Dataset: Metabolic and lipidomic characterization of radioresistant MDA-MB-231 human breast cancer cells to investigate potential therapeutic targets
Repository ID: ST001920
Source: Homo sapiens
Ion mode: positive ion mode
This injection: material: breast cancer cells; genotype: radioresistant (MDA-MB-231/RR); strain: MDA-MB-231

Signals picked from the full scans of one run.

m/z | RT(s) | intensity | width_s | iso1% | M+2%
687.9 | 8 | 1.4e4 | 1 | - | -
670.0 | 8 | 1.3e4 | 1 | - | -
781.2 | 8 | 1.3e4 | 1 | - | -
480.7 | 8 | 1.2e4 | 1 | - | -
677.0 | 8 | 2.0e4 | 6 | - | -
591.2 | 8 | 1.8e4 | 3 | - | -
719.6 | 8 | 1.8e4 | 4 | - | -
693.1 | 8 | 1.8e4 | 4 | - | -
744.4 | 8 | 1.8e4 | 5 | - | -
700.7 | 8 | 1.6e4 | 1 | - | -
763.9 | 8 | 1.5e4 | 1 | - | -
827.5 | 8 | 1.5e4 | 3 | - | -
1044.0 | 8 | 1.4e4 | 6 | - | -
521.9 | 8 | 1.3e4 | 1 | - | -
840.5 | 8 | 1.2e4 | 1 | - | -
799.0 | 8 | 2.2e4 | 2 | - | -
1034.1 | 8 | 1.7e4 | 9 | - | -
813.0 | 8 | 1.5e4 | 3 | - | -
704.8 | 8 | 1.5e4 | 2 | - | -
1031.8 | 8 | 1.3e4 | 1 | - | -
1086.4 | 8 | 1.2e4 | 2 | - | -
704.5 | 8 | 2.4e4 | 8 | - | -
809.4 | 8 | 2.4e4 | 7 | - | -
733.9 | 8 | 2.1e4 | 4 | - | -
624.6 | 8 | 1.9e4 | 2 | - | -
686.8 | 8 | 1.8e4 | 5 | - | -
756.7 | 8 | 1.6e4 | 1 | - | -
630.4 | 8 | 1.6e4 | 2 | - | -
638.9 | 8 | 1.4e4 | 1 | - | -
692.5 | 8 | 1.3e4 | 2 | - | -
720.0 | 8 | 2.3e4 | 2 | - | -
484.9 | 8 | 2.2e4 | 4 | - | -
685.4 | 8 | 1.7e4 | 4 | - | -
724.4 | 8 | 1.6e4 | 3 | - | -
1041.6 | 8 | 1.5e4 | 3 | - | -
919.5 | 8 | 1.3e4 | 1 | - | -
1027.1 | 8 | 1.3e4 | 1 | - | -
672.4 | 8 | 1.3e4 | 2 | - | -
796.8 | 8 | 2.3e4 | 11 | - | -
577.2 | 8 | 2.3e4 | 5 | - | -
